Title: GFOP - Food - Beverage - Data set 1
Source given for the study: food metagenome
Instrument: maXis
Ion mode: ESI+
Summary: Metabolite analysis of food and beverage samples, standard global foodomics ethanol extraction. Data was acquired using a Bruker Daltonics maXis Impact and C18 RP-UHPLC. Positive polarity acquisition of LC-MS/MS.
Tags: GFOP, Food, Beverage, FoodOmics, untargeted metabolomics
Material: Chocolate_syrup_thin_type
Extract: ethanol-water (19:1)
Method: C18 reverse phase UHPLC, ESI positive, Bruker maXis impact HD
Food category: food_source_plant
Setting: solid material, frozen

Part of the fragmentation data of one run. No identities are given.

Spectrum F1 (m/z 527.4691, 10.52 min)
**major (>50%)** 160.079
**moderate (10-50%)** 161.082 / 365.112
**minor (<10%)** 177.105 / 510.440 / 511.444 / 527.472

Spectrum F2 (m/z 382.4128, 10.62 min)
**major (>50%)** 382.412
**moderate (10-50%)** 312.332
**minor (<10%)** 203.057 / 313.337

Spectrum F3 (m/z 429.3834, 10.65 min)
**major (>50%)** 165.094
**moderate (10-50%)** 149.099 / 151.077 / 163.115 / 166.098 / 167.073 / 177.094 / 191.110 / 205.127 / 219.142 / 429.383
**minor (<10%)** 165.057 / 193.092 / 233.161

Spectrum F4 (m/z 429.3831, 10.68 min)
**major (>50%)** 165.094
**moderate (10-50%)** 151.080 / 163.116 / 165.056 / 166.098 / 167.074 / 177.096 / 191.111 / 205.126 / 219.143 / 429.385
**minor (<10%)** 149.097 / 189.096 / 193.091

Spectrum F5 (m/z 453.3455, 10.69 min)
**major (>50%)** 187.040
**moderate (10-50%)** 188.045 / 453.342
**minor (<10%)** 203.058 / 205.052

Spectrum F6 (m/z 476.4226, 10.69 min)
**major (>50%)** 167.073 / 431.362
**moderate (10-50%)** 151.078 / 165.057 / 189.096 / 193.090 / 207.106 / 221.126 / 432.365
**minor (<10%)** 137.062 / 165.095 / 179.074 / 203.110 / 403.364

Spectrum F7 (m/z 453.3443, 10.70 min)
**major (>50%)** 187.040
**moderate (10-50%)** 188.043 / 453.344
**minor (<10%)** 203.055 / 205.051

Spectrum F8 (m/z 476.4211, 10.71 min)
**major (>50%)** 167.073 / 431.361
**moderate (10-50%)** 151.079 / 165.058 / 179.075 / 193.090 / 207.106 / 432.365
**minor (<10%)** 165.096 / 168.075 / 189.090 / 203.112 / 221.119 / 413.357

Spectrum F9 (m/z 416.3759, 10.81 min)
**major (>50%)** 151.079
**moderate (10-50%)** 150.069 / 152.084 / 177.097 / 191.109 / 416.376
**minor (<10%)** 205.124

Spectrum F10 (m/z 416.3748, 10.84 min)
**major (>50%)** 151.078
**moderate (10-50%)** 150.071 / 152.084 / 191.111 / 416.375
**minor (<10%)** 177.095 / 205.125

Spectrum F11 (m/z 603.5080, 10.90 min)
**major (>50%)** 603.512
**moderate (10-50%)** 321.248 / 365.113
**minor (<10%)** 203.054 / 322.256 / 366.122 / 600.486 / 601.497 / 601.545

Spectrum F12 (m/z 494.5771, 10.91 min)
**major (>50%)** 144.084 / 494.577
**minor (<10%)** 145.088 / 161.113 / 203.055 / 279.010 / 354.393 / 480.437 / 492.561

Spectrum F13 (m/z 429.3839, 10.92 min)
**major (>50%)** 165.094
**moderate (10-50%)** 149.098 / 177.097 / 191.109 / 429.381
**minor (<10%)** 119.089 / 163.115 / 164.086 / 166.099 / 177.132 / 205.127 / 219.144 / 233.157 / 368.397

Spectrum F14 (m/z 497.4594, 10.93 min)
**major (>50%)** 144.084 / 494.576 / 495.582
**moderate (10-50%)** 145.084
**minor (<10%)** 143.077 / 161.112 / 203.057

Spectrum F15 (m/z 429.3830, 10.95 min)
**major (>50%)** 165.094
**moderate (10-50%)** 149.100 / 163.117 / 164.085 / 166.098 / 177.094 / 191.110 / 205.127
**minor (<10%)** 137.098 / 175.115 / 203.061 / 219.144 / 275.207 / 429.380

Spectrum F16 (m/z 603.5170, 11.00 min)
**major (>50%)** 603.513
**moderate (10-50%)** 321.245 / 365.114
**minor (<10%)** 160.081 / 203.055 / 366.122 / 555.500 / 601.556

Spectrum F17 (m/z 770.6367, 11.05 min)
**major (>50%)** 262.260
**moderate (10-50%)** 250.261 / 263.262 / 280.272 / 365.118 / 572.555 / 573.564 / 574.573 / 590.567
**minor (<10%)** 328.334 / 560.555 / 591.568 / 752.620 / 753.633

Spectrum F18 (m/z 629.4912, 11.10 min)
**major (>50%)** 629.493
**moderate (10-50%)** 203.060 / 313.280 / 314.277 / 319.232 / 365.114 / 614.469 / 627.516

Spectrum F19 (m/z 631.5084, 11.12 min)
**major (>50%)** 631.506
**moderate (10-50%)** 365.113 / 628.781 / 629.495
**minor (<10%)** 319.233 / 339.297 / 366.119 / 629.442 / 629.573

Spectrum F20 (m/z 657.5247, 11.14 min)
**major (>50%)** 657.524
**minor (<10%)** 319.231 / 365.118 / 375.260

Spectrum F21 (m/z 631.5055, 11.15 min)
**major (>50%)** 631.510
**moderate (10-50%)** 319.228 / 365.118 / 375.263
**minor (<10%)** 144.082 / 200.244 / 203.054 / 320.236 / 629.442 / 629.568

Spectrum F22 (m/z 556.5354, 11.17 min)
**major (>50%)** 144.084
**moderate (10-50%)** 145.087 / 161.111 / 511.476
**minor (<10%)** 494.447 / 512.477

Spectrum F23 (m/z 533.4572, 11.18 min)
**major (>50%)** 365.113 / 533.459
**moderate (10-50%)** 203.057 / 366.116 / 531.500
**minor (<10%)** 282.285 / 336.809 / 426.803 / 531.442

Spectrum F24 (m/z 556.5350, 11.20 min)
**major (>50%)** 144.083
**moderate (10-50%)** 145.087 / 161.111 / 511.475
**minor (<10%)** 365.115 / 494.451 / 512.479

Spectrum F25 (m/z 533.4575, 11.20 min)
**major (>50%)** 365.115 / 533.456
**moderate (10-50%)** 203.057 / 366.119
**minor (<10%)** 185.044 / 282.293 / 381.817 / 426.808 / 531.511

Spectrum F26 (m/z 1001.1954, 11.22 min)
**major (>50%)** 283.270
**moderate (10-50%)** 133.088 / 284.275
**minor (<10%)** 89.063 / 177.116 / 307.273 / 525.305 / 916.112 / 1001.195

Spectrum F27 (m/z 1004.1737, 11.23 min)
**major (>50%)** 283.271 / 1004.176
**moderate (10-50%)** 284.273
**minor (<10%)** 89.061 / 133.089 / 307.270 / 525.301 / 1001.188 / 1001.688 / 1002.203

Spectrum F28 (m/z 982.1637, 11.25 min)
**major (>50%)** 283.271 / 982.164
**moderate (10-50%)** 284.273
**minor (<10%)** 133.088 / 177.117 / 239.244 / 307.273 / 481.274 / 525.300 / 979.183 / 979.676 / 980.186

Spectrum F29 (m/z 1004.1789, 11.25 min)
**major (>50%)** 283.271 / 1004.177
**moderate (10-50%)** 284.274 / 1001.703
**minor (<10%)** 133.089 / 177.116 / 525.307 / 1001.197 / 1002.202

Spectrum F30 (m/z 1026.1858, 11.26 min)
**major (>50%)** 283.271 / 1026.191
**moderate (10-50%)** 284.274
**minor (<10%)** 89.061 / 133.089 / 285.278 / 525.302 / 569.329 / 938.130 / 938.637 / 1023.211 / 1023.710 / 1024.215

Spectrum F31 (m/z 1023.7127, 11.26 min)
**major (>50%)** 283.271
**moderate (10-50%)** 284.275
**minor (<10%)** 133.088 / 177.116 / 937.636 / 938.138 / 938.632 / 1023.713

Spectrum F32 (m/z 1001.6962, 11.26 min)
**major (>50%)** 283.271
**moderate (10-50%)** 284.274
**minor (<10%)** 133.088 / 177.117 / 1001.698

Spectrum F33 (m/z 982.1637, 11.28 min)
**major (>50%)** 283.271 / 982.163
**moderate (10-50%)** 284.273
**minor (<10%)** 133.089 / 979.189 / 979.686 / 980.187

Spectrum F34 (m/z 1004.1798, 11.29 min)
**major (>50%)** 283.271 / 1004.176
**moderate (10-50%)** 284.274
**minor (<10%)** 133.088 / 1001.194 / 1001.697 / 1002.199

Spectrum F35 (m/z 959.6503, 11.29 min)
**major (>50%)** 283.271 / 959.647
**moderate (10-50%)** 284.275
**minor (<10%)** 133.089 / 957.169 / 957.672

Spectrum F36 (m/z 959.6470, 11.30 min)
**major (>50%)** 283.271 / 959.648
**moderate (10-50%)** 284.274
**minor (<10%)** 133.088 / 525.301 / 957.167 / 957.667

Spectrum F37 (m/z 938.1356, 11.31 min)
**major (>50%)** 283.271 / 938.135
**moderate (10-50%)** 284.274
**minor (<10%)** 133.089 / 285.277 / 525.302 / 935.158 / 935.657 / 936.160

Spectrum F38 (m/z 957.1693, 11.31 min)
**major (>50%)** 283.271
**moderate (10-50%)** 284.274
**minor (<10%)** 133.088 / 177.117 / 957.170

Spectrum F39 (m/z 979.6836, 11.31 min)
**major (>50%)** 283.271
**moderate (10-50%)** 284.275
**minor (<10%)** 133.089 / 979.679

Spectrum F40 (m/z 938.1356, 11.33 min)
**major (>50%)** 283.271 / 938.136
**moderate (10-50%)** 284.274
**minor (<10%)** 133.089 / 935.156 / 935.653 / 936.157

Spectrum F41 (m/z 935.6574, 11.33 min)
**major (>50%)** 283.271
**moderate (10-50%)** 284.275
**minor (<10%)** 133.088 / 935.659

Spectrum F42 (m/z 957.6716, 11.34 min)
**major (>50%)** 283.271
**moderate (10-50%)** 284.275
**minor (<10%)** 133.088 / 957.671

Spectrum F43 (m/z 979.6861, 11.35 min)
**major (>50%)** 283.271
**moderate (10-50%)** 284.275
**minor (<10%)** 133.090 / 177.117 / 285.278 / 893.610 / 894.110 / 894.608 / 979.684

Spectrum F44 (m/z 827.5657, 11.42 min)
**major (>50%)** 283.271 / 827.567
**moderate (10-50%)** 284.276
**minor (<10%)** 239.243

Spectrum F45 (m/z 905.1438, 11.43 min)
**major (>50%)** 283.272
**moderate (10-50%)** 133.090 / 284.272 / 827.562 / 828.072 / 871.595 / 872.094 / 872.600 / 901.597 / 902.096 / 902.594
**minor (<10%)** 309.289 / 849.572 / 903.096

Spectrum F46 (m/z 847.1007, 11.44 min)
**major (>50%)** 283.271
**moderate (10-50%)** 284.275
**minor (<10%)** 133.089 / 239.245

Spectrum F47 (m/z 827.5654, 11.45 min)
**major (>50%)** 283.271 / 827.566
**moderate (10-50%)** 284.275
**minor (<10%)** 239.243

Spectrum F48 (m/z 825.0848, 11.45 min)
**major (>50%)** 283.271
**moderate (10-50%)** 284.274
**minor (<10%)** 133.089 / 239.244

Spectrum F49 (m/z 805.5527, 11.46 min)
**major (>50%)** 283.271 / 805.552
**moderate (10-50%)** 284.274
**minor (<10%)** 239.241 / 285.276 / 437.250

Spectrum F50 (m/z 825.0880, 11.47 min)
**major (>50%)** 283.271
**moderate (10-50%)** 284.274
**minor (<10%)** 133.088

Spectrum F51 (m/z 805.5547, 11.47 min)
**major (>50%)** 283.271 / 805.552
**moderate (10-50%)** 284.275
**minor (<10%)** 239.245 / 481.276

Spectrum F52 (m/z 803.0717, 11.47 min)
**major (>50%)** 283.271
**moderate (10-50%)** 284.274
**minor (<10%)** 239.243 / 285.278

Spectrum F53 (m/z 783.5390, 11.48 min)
**major (>50%)** 283.271 / 783.538
**moderate (10-50%)** 284.274
**minor (<10%)** 184.076 / 239.243

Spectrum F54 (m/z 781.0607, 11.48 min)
**major (>50%)** 283.271
**moderate (10-50%)** 284.275
**minor (<10%)** 239.243 / 285.277

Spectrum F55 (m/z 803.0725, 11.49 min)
**major (>50%)** 283.271
**moderate (10-50%)** 284.274
**minor (<10%)** 133.089 / 239.244

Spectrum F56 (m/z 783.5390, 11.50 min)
**major (>50%)** 283.271 / 783.538
**moderate (10-50%)** 284.274
**minor (<10%)** 184.077 / 239.242

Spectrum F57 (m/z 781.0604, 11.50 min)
**major (>50%)** 283.271
**moderate (10-50%)** 284.275
**minor (<10%)** 133.090 / 239.243

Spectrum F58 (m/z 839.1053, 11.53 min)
**major (>50%)** 283.271
**moderate (10-50%)** 284.274 / 309.288 / 761.524 / 783.542 / 805.549 / 806.054 / 806.553 / 835.554 / 836.052 / 836.556
**minor (<10%)** 133.088 / 807.060 / 837.052

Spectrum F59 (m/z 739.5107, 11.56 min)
**major (>50%)** 739.511
**moderate (10-50%)** 283.271
**minor (<10%)** 95.089 / 133.086 / 137.138 / 239.243 / 284.276 / 365.114 / 599.520 / 697.330

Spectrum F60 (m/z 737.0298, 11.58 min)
**major (>50%)** 283.271
**moderate (10-50%)** 284.276
**minor (<10%)** 95.089 / 109.102 / 239.243 / 365.108 / 393.223
